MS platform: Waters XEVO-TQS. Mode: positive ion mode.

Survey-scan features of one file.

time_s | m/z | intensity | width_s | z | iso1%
16 | 334.951 | 8.2e6 | 63 | - | -
19 | 430.190 | 9.4e6 | 54 | - | -
22 | 571.130 | 6.8e6 | 25 | - | -
25 | 570.938 | 7.6e6 | 76 | - | -
28 | 535.799 | 8.1e6 | 73 | - | -
28 | 334.823 | 7.7e6 | 19 | - | -
32 | 389.291 | 8.9e6 | 35 | - | -
32 | 363.049 | 8.2e6 | 95 | - | -
35 | 541.943 | 9.6e6 | 183 | - | -
38 | 612.029 | 7.9e6 | 76 | - | -
38 | 363.113 | 7.6e6 | 35 | - | -
41 | 760.009 | 8.4e6 | 38 | - | -
41 | 430.318 | 7.8e6 | 13 | - | -
41 | 535.991 | 7.7e6 | 70 | - | -
41 | 429.870 | 6.8e6 | 22 | - | -
47 | 612.093 | 8.5e6 | 32 | - | -
47 | 408.045 | 7.5e6 | 16 | - | -
51 | 759.881 | 8.2e6 | 190 | - | -
51 | 157.529 | 7.4e6 | 66 | - | -
51 | 571.194 | 7.4e6 | 22 | - | -
54 | 488.563 | 7.4e6 | 35 | - | -
54 | 686.275 | 6.6e6 | 22 | - | -
57 | 759.817 | 8.1e6 | 89 | - | -
60 | 180.506 | 8.2e6 | 13 | - | -
63 | 535.415 | 7.9e6 | 28 | - | -
66 | 686.531 | 9.7e6 | 54 | - | -
70 | 362.857 | 7.4e6 | 133 | - | -
73 | 334.823 | 6.9e6 | 25 | - | -
76 | 686.211 | 7.8e6 | 28 | - | -
76 | 430.382 | 7.1e6 | 22 | - | -
76 | 429.870 | 7.1e6 | 38 | - | -
79 | 759.945 | 7.7e6 | 120 | - | -
82 | 686.723 | 9.1e6 | 85 | - | -
82 | 750.856 | 7.7e6 | 32 | - | -
82 | 535.479 | 6.5e6 | 41 | - | -
85 | 611.261 | 8.3e6 | 19 | - | -
85 | 611.325 | 6.8e6 | 47 | - | -
89 | 686.467 | 7.8e6 | 35 | - | -
89 | 535.927 | 7.5e6 | 38 | - | -
92 | 408.045 | 7.6e6 | 60 | - | -
95 | 363.177 | 7.7e6 | 60 | - | -
95 | 362.921 | 7.4e6 | 32 | - | -
95 | 408.237 | 7.0e6 | 32 | - | -
98 | 759.113 | 8.9e6 | 127 | - | -
98 | 305.572 | 8.1e6 | 47 | - | -
98 | 402.540 | 7.5e6 | 57 | - | -
98 | 571.322 | 7.2e6 | 60 | - | -
101 | 571.130 | 7.1e6 | 57 | - | -
104 | 429.934 | 7.9e6 | 161 | - | -
108 | 542.455 | 1.1e7 | 161 | - | -
108 | 430.254 | 8.6e6 | 85 | - | -
108 | 571.258 | 7.7e6 | 98 | - | -
108 | 570.874 | 7.4e6 | 70 | - | -
111 | 759.369 | 9.6e6 | 22 | - | -
111 | 389.227 | 9.4e6 | 228 | - | -
114 | 334.951 | 7.1e6 | 35 | - | -
114 | 335.207 | 6.6e6 | 28 | - | -
117 | 488.563 | 8.9e6 | 47 | - | -
120 | 335.079 | 7.5e6 | 104 | - | -
123 | 541.815 | 6.9e6 | 63 | - | -
123 | 686.531 | 6.5e6 | 22 | - | -
127 | 325.734 | 8.0e6 | 73 | - | -
127 | 686.851 | 7.5e6 | 25 | - | -
127 | 268.513 | 7.2e6 | 47 | - | -
136 | 335.143 | 7.6e6 | 70 | - | -
136 | 584.187 | 7.2e6 | 82 | - | -
136 | 622.334 | 7.1e6 | 22 | - | -
139 | 583.995 | 8.1e6 | 35 | - | -
139 | 571.386 | 7.3e6 | 16 | - | -
142 | 389.291 | 8.7e6 | 47 | - | -
142 | 542.519 | 7.9e6 | 82 | - | -
149 | 759.433 | 7.8e6 | 19 | - | -
152 | 362.985 | 7.0e6 | 28 | - | -
155 | 335.271 | 7.9e6 | 35 | - | -
155 | 335.015 | 7.2e6 | 47 | - | -
155 | 759.817 | 7.0e6 | 32 | - | -
171 | 430.062 | 7.6e6 | 104 | - | -
171 | 334.759 | 7.2e6 | 28 | - | -
171 | 621.566 | 7.1e6 | 79 | - | -
174 | 571.130 | 7.0e6 | 25 | - | -
174 | 798.540 | 6.7e6 | 66 | - | -
180 | 760.009 | 6.9e6 | 38 | - | -
180 | 710.341 | 6.4e6 | 57 | - | -
184 | 753.992 | 7.0e6 | 66 | - | -
184 | 430.254 | 7.0e6 | 63 | - | -
193 | 388.907 | 7.2e6 | 47 | - | -
193 | 750.728 | 6.6e6 | 63 | - | -
199 | 388.971 | 8.1e6 | 44 | - | -
199 | 584.251 | 7.2e6 | 25 | - | -
199 | 570.682 | 7.0e6 | 54 | - | -
202 | 540.215 | 7.9e6 | 120 | - | -
202 | 490.355 | 7.7e6 | 32 | - | -
202 | 489.523 | 7.3e6 | 28 | - | -
209 | 798.604 | 7.4e6 | 28 | - | -
209 | 750.856 | 6.6e6 | 60 | - | -
209 | 584.315 | 6.5e6 | 19 | - | -
212 | 750.664 | 7.9e6 | 98 | - | -
212 | 584.379 | 7.3e6 | 51 | - | -
215 | 750.984 | 7.5e6 | 51 | - | -
218 | 541.943 | 7.0e6 | 35 | - | -
218 | 759.817 | 6.6e6 | 19 | - | -
225 | 798.156 | 7.9e6 | 16 | - | -
225 | 758.345 | 6.6e6 | 54 | - | -
231 | 485.555 | 8.5e6 | 66 | - | -
231 | 457.521 | 7.5e6 | 54 | - | -
234 | 267.681 | 6.8e6 | 63 | - | -
237 | 584.443 | 6.9e6 | 60 | - | -
240 | 445.808 | 7.7e6 | 60 | - | -
247 | 180.442 | 9.2e6 | 146 | - | -
247 | 798.860 | 7.5e6 | 95 | - | -
247 | 584.059 | 7.2e6 | 54 | - | -
247 | 759.881 | 7.0e6 | 32 | - | -
247 | 389.035 | 6.8e6 | 38 | - | -
253 | 180.506 | 1.3e7 | 155 | - | -
256 | 181.146 | 1.7e7 | 146 | - | -
256 | 180.570 | 1.6e7 | 139 | - | -
256 | 445.616 | 6.8e6 | 25 | - | -
259 | 180.698 | 1.7e7 | 149 | - | -
259 | 140.311 | 8.8e6 | 82 | - | -
263 | 181.018 | 1.9e7 | 180 | - | -
266 | 181.211 | 1.4e7 | 136 | - | -
266 | 388.715 | 6.7e6 | 32 | - | -
269 | 139.863 | 3.7e7 | 168 | - | -
269 | 140.247 | 1.6e7 | 142 | - | -
269 | 621.502 | 6.6e6 | 35 | - | -
272 | 139.735 | 3.7e7 | 174 | - | -
272 | 139.415 | 1.2e7 | 209 | - | -
272 | 118.357 | 6.8e6 | 22 | - | -
272 | 402.476 | 6.7e6 | 85 | - | -
278 | 542.327 | 7.0e6 | 54 | - | -
285 | 760.009 | 8.5e6 | 35 | - | -
285 | 542.135 | 7.3e6 | 16 | - | -
285 | 750.856 | 6.8e6 | 32 | - | -
288 | 797.772 | 7.4e6 | 41 | - | -
288 | 797.900 | 6.5e6 | 47 | - | -
294 | 267.745 | 7.2e6 | 16 | - | -
301 | 584.123 | 8.1e6 | 111 | - | -
301 | 798.860 | 6.9e6 | 35 | - | -
301 | 750.920 | 6.6e6 | 85 | - | -
301 | 518.198 | 6.4e6 | 47 | - | -
304 | 799.116 | 7.2e6 | 28 | - | -
307 | 628.158 | 7.4e6 | 28 | - | -
307 | 798.732 | 7.0e6 | 165 | - | -
313 | 268.321 | 8.6e6 | 28 | - | -
313 | 683.331 | 8.3e6 | 44 | - | -
313 | 518.261 | 7.1e6 | 54 | - | -
313 | 750.728 | 6.6e6 | 89 | - | -
316 | 798.604 | 7.5e6 | 111 | - | -
316 | 540.407 | 6.9e6 | 35 | - | -
320 | 798.988 | 7.0e6 | 38 | - | -
320 | 684.931 | 6.7e6 | 22 | - | -
323 | 487.859 | 7.5e6 | 19 | - | -
323 | 798.668 | 6.8e6 | 152 | - | -
323 | 606.012 | 6.6e6 | 28 | - | -
323 | 518.069 | 6.4e6 | 19 | - | -
326 | 584.059 | 8.2e6 | 28 | - | -
326 | 518.133 | 7.9e6 | 82 | - | -
326 | 753.608 | 7.7e6 | 22 | - | -
326 | 562.169 | 7.1e6 | 22 | - | -
332 | 540.151 | 7.6e6 | 47 | - | -
335 | 684.803 | 8.3e6 | 120 | - | -
339 | 758.601 | 9.5e6 | 196 | - | -
342 | 798.860 | 7.0e6 | 41 | - | -
345 | 758.985 | 9.3e6 | 240 | - | -
345 | 516.597 | 9.2e6 | 28 | - | -
345 | 759.497 | 8.2e6 | 193 | - | -
345 | 445.552 | 6.5e6 | 22 | - | -
348 | 710.533 | 8.4e6 | 54 | - | -
348 | 684.611 | 7.2e6 | 79 | - | -
351 | 684.867 | 8.1e6 | 139 | - | -
351 | 760.073 | 7.4e6 | 79 | - | -
354 | 760.137 | 9.2e6 | 28 | - | -
354 | 798.924 | 6.4e6 | 19 | - | -
358 | 684.163 | 8.9e6 | 171 | - | -
358 | 709.509 | 7.3e6 | 130 | - | -
358 | 798.796 | 7.2e6 | 199 | - | -
361 | 760.009 | 8.3e6 | 85 | - | -
361 | 759.689 | 8.2e6 | 218 | - | -
361 | 684.675 | 7.7e6 | 183 | - | -
361 | 584.379 | 6.6e6 | 123 | - | -
364 | 683.331 | 7.3e6 | 76 | - | -
364 | 684.995 | 6.9e6 | 92 | - | -
364 | 685.059 | 6.7e6 | 51 | - | -
367 | 684.419 | 7.8e6 | 136 | - | -
367 | 750.984 | 7.3e6 | 35 | - | -
370 | 540.279 | 8.2e6 | 51 | - | -
370 | 759.177 | 7.8e6 | 111 | - | -
370 | 757.321 | 7.6e6 | 95 | - | -
370 | 562.169 | 7.0e6 | 28 | - | -
370 | 750.856 | 6.8e6 | 16 | - | -
370 | 518.069 | 6.5e6 | 32 | - | -
370 | 460.401 | 6.5e6 | 22 | - | -
373 | 684.291 | 9.1e6 | 136 | - | -
373 | 684.739 | 7.6e6 | 95 | - | -
373 | 569.914 | 7.1e6 | 47 | - | -
373 | 488.051 | 6.9e6 | 44 | - | -
373 | 534.519 | 6.8e6 | 19 | - | -
377 | 118.357 | 8.5e6 | 73 | - | -
377 | 759.305 | 8.4e6 | 136 | - | -
377 | 267.809 | 6.9e6 | 25 | - | -
377 | 487.795 | 6.6e6 | 35 | - | -
377 | 666.561 | 6.5e6 | 63 | - | -
380 | 759.241 | 9.7e6 | 136 | - | -
380 | 584.251 | 7.0e6 | 32 | - | -
383 | 759.561 | 7.7e6 | 165 | - | -
386 | 562.041 | 8.6e6 | 73 | - | -
386 | 540.023 | 8.3e6 | 180 | - | -
386 | 562.105 | 8.3e6 | 28 | - | -
386 | 239.647 | 6.5e6 | 25 | - | -
389 | 758.089 | 1.0e7 | 215 | - | -
389 | 758.281 | 9.2e6 | 221 | - | -
389 | 759.945 | 7.8e6 | 130 | - | -
389 | 759.369 | 7.5e6 | 269 | - | -
389 | 387.627 | 6.9e6 | 25 | - | -
389 | 606.141 | 6.7e6 | 35 | - | -
392 | 684.355 | 8.5e6 | 89 | - | -
392 | 750.664 | 8.4e6 | 228 | - | -
392 | 684.483 | 8.3e6 | 139 | - | -
392 | 534.583 | 6.9e6 | 28 | - | -
392 | 326.182 | 6.8e6 | 63 | - | -
395 | 758.729 | 9.7e6 | 278 | - | -
395 | 758.473 | 9.3e6 | 288 | - | -
395 | 759.049 | 7.6e6 | 215 | - | -
395 | 570.170 | 6.5e6 | 32 | - | -
399 | 758.217 | 1.1e7 | 196 | - | -
399 | 758.153 | 1.1e7 | 253 | - | -
399 | 750.792 | 9.6e6 | 351 | - | -
399 | 757.385 | 9.2e6 | 234 | - | -
399 | 684.547 | 8.3e6 | 120 | - | -
399 | 759.433 | 8.0e6 | 149 | - | -
399 | 759.113 | 7.9e6 | 136 | - | -
399 | 518.325 | 7.6e6 | 22 | - | -
402 | 757.449 | 9.5e6 | 237 | - | -
405 | 757.257 | 6.8e6 | 22 | - | -
405 | 496.052 | 6.6e6 | 22 | - | -
408 | 759.881 | 9.7e6 | 187 | - | -
408 | 750.728 | 8.3e6 | 47 | - | -
408 | 759.817 | 8.0e6 | 202 | - | -
411 | 758.345 | 9.0e6 | 171 | - | -
411 | 268.001 | 8.2e6 | 73 | - | -
411 | 540.087 | 7.8e6 | 171 | - | -
411 | 460.081 | 7.2e6 | 22 | - | -
411 | 750.536 | 7.1e6 | 60 | - | -
411 | 750.472 | 6.4e6 | 25 | - | -
414 | 759.625 | 9.2e6 | 199 | - | -
414 | 750.408 | 6.9e6 | 44 | - | -
418 | 359.465 | 9.5e6 | 70 | - | -
421 | 759.753 | 8.2e6 | 158 | - | -
421 | 561.977 | 7.8e6 | 44 | - | -
421 | 562.169 | 7.3e6 | 32 | - | -
424 | 710.085 | 1.6e7 | 323 | - | -
424 | 303.524 | 9.3e6 | 259 | - | -
424 | 518.198 | 7.7e6 | 136 | - | -
427 | 709.765 | 1.3e7 | 490 | - | -
427 | 516.277 | 7.5e6 | 32 | - | -
427 | 460.209 | 6.9e6 | 16 | - | -
433 | 357.993 | 7.9e6 | 19 | - | -
433 | 583.995 | 7.1e6 | 111 | - | -
440 | 518.069 | 6.7e6 | 47 | - | -
443 | 578.170 | 2.0e7 | 294 | - | -
443 | 665.537 | 9.8e6 | 237 | - | -
443 | 608.125 | 7.5e6 | 25 | - | -
443 | 710.661 | 6.5e6 | 41 | - | -
446 | 577.466 | 7.9e6 | 142 | - | -
446 | 584.443 | 7.4e6 | 60 | - | -
449 | 117.973 | 2.7e7 | 253 | - | -
449 | 117.653 | 1.8e7 | 212 | - | -
449 | 118.293 | 1.7e7 | 215 | - | -
449 | 118.357 | 9.7e6 | 142 | - | -
452 | 117.845 | 2.9e7 | 187 | - | -
452 | 118.229 | 2.5e7 | 212 | - | -
452 | 622.014 | 1.9e7 | 307 | - | -
452 | 577.594 | 1.5e7 | 313 | - | -
452 | 753.608 | 9.0e6 | 168 | - | -
452 | 750.472 | 8.3e6 | 79 | - | -
452 | 606.269 | 7.5e6 | 130 | - | -
452 | 608.061 | 7.4e6 | 130 | - | -
452 | 622.910 | 6.9e6 | 38 | - | -
452 | 606.333 | 6.9e6 | 60 | - | -
452 | 334.631 | 6.5e6 | 28 | - | -
456 | 754.056 | 1.3e7 | 256 | - | -
456 | 621.566 | 1.3e7 | 278 | - | -
456 | 798.156 | 1.2e7 | 323 | - | -
456 | 750.728 | 1.0e7 | 127 | - | -
456 | 759.561 | 6.6e6 | 41 | - | -
459 | 118.037 | 2.9e7 | 247 | - | -
459 | 117.909 | 2.6e7 | 234 | - | -
459 | 709.637 | 1.5e7 | 301 | - | -
459 | 489.651 | 1.4e7 | 301 | - | -
459 | 754.248 | 1.1e7 | 335 | - | -
459 | 489.523 | 1.0e7 | 332 | - | -
459 | 562.233 | 8.6e6 | 149 | - | -
459 | 709.509 | 7.7e6 | 161 | - | -
459 | 357.865 | 6.6e6 | 22 | - | -
462 | 665.857 | 1.5e7 | 323 | - | -
462 | 709.957 | 1.5e7 | 490 | - | -
462 | 710.213 | 1.4e7 | 313 | - | -
462 | 709.701 | 1.3e7 | 468 | - | -
462 | 578.426 | 1.3e7 | 275 | - | -
462 | 490.483 | 8.6e6 | 177 | - | -
462 | 540.279 | 8.4e6 | 120 | - | -
462 | 117.525 | 7.9e6 | 111 | - | -
462 | 750.536 | 7.5e6 | 117 | - | -
462 | 666.817 | 7.3e6 | 60 | - | -
462 | 710.917 | 7.0e6 | 89 | - | -
465 | 621.822 | 1.7e7 | 313 | - | -
465 | 577.658 | 1.7e7 | 342 | - | -
465 | 665.985 | 1.6e7 | 304 | - | -
465 | 753.736 | 1.1e7 | 291 | - | -
465 | 540.087 | 9.5e6 | 111 | - | -
465 | 750.856 | 8.4e6 | 120 | - | -
465 | 562.425 | 7.4e6 | 47 | - | -
465 | 401.580 | 6.7e6 | 57 | - | -
468 | 445.680 | 1.2e7 | 326 | - | -
468 | 540.215 | 1.0e7 | 221 | - | -
468 | 753.672 | 9.9e6 | 234 | - | -
468 | 666.945 | 8.8e6 | 92 | - | -
468 | 750.920 | 7.8e6 | 108 | - | -
468 | 518.261 | 7.5e6 | 85 | - | -
468 | 534.967 | 7.2e6 | 82 | - | -
468 | 496.116 | 6.6e6 | 16 | - | -
468 | 607.869 | 6.4e6 | 92 | - | -
471 | 446.064 | 1.3e7 | 256 | - | -
471 | 446.320 | 1.1e7 | 278 | - | -
471 | 518.005 | 7.2e6 | 82 | - | -
475 | 578.298 | 1.7e7 | 288 | - | -
475 | 490.227 | 1.7e7 | 288 | - | -
475 | 709.893 | 1.5e7 | 588 | - | -
475 | 446.256 | 1.3e7 | 263 | - | -
475 | 445.872 | 1.3e7 | 304 | - | -
475 | 562.297 | 8.6e6 | 139 | - | -
475 | 751.048 | 7.9e6 | 73 | - | -
475 | 579.194 | 7.4e6 | 54 | - | -
478 | 621.950 | 1.8e7 | 320 | - | -
478 | 666.113 | 1.6e7 | 269 | - | -
478 | 709.829 | 1.4e7 | 620 | - | -
478 | 797.644 | 8.6e6 | 209 | - | -
478 | 797.580 | 8.4e6 | 95 | - | -
478 | 606.141 | 7.6e6 | 114 | - | -
478 | 563.897 | 7.0e6 | 70 | - | -
478 | 561.977 | 6.9e6 | 35 | - | -
478 | 563.961 | 6.5e6 | 25 | - | -
481 | 533.879 | 2.0e7 | 310 | - | -
481 | 534.327 | 1.6e7 | 329 | - | -
481 | 622.462 | 1.4e7 | 275 | - | -
481 | 533.495 | 1.0e7 | 237 | - | -
481 | 578.874 | 7.0e6 | 82 | - | -
481 | 535.287 | 6.7e6 | 22 | - | -
481 | 517.941 | 6.4e6 | 22 | - | -
484 | 533.943 | 1.9e7 | 313 | - | -
484 | 622.270 | 1.9e7 | 275 | - | -
484 | 489.971 | 1.8e7 | 301 | - | -
484 | 621.630 | 1.8e7 | 253 | - | -
484 | 490.099 | 1.7e7 | 297 | - | -
484 | 490.355 | 1.2e7 | 335 | - | -
484 | 622.526 | 9.7e6 | 190 | - | -
484 | 628.350 | 9.0e6 | 41 | - | -
484 | 562.105 | 8.8e6 | 146 | - | -
484 | 562.169 | 8.7e6 | 104 | - | -
484 | 540.151 | 8.5e6 | 149 | - | -
484 | 710.725 | 8.0e6 | 92 | - | -
484 | 578.618 | 7.5e6 | 120 | - | -
484 | 561.913 | 7.2e6 | 63 | - | -
484 | 534.583 | 7.1e6 | 117 | - | -
484 | 623.102 | 6.8e6 | 70 | - | -
484 | 584.443 | 6.7e6 | 25 | - | -
487 | 118.165 | 2.5e7 | 263 | - | -
487 | 149.592 | 2.1e7 | 108 | - | -
487 | 577.786 | 1.9e7 | 294 | - | -
487 | 533.751 | 1.8e7 | 301 | - | -
487 | 621.758 | 1.7e7 | 291 | - | -
487 | 666.049 | 1.6e7 | 304 | - | -
487 | 666.241 | 1.5e7 | 313 | - | -
487 | 665.601 | 1.2e7 | 263 | - | -
487 | 754.120 | 1.2e7 | 266 | - | -
487 | 754.504 | 8.6e6 | 130 | - | -
487 | 564.089 | 8.1e6 | 85 | - | -
487 | 667.009 | 7.4e6 | 25 | - | -
487 | 563.833 | 7.0e6 | 38 | - | -
487 | 797.516 | 6.6e6 | 63 | - | -
490 | 150.040 | 2.7e7 | 114 | - | -
490 | 534.071 | 2.1e7 | 291 | - | -
490 | 534.135 | 2.0e7 | 291 | - | -
490 | 665.921 | 1.7e7 | 316 | - | -
490 | 797.964 | 1.1e7 | 272 | - | -
490 | 621.502 | 9.1e6 | 234 | - | -
490 | 753.544 | 8.0e6 | 158 | - | -
490 | 120.982 | 7.8e6 | 89 | - | -
490 | 628.030 | 7.4e6 | 101 | - | -
490 | 579.002 | 7.1e6 | 123 | - | -
490 | 606.077 | 6.6e6 | 79 | - | -
494 | 577.722 | 2.0e7 | 285 | - | -
494 | 584.315 | 8.5e6 | 152 | - | -
494 | 622.782 | 7.7e6 | 89 | - | -
494 | 474.098 | 7.2e6 | 13 | - | -
494 | 121.110 | 7.0e6 | 89 | - | -
494 | 711.045 | 6.8e6 | 60 | - | -
494 | 607.933 | 6.6e6 | 63 | - | -
497 | 577.978 | 2.0e7 | 323 | - | -
497 | 534.199 | 1.9e7 | 326 | - | -
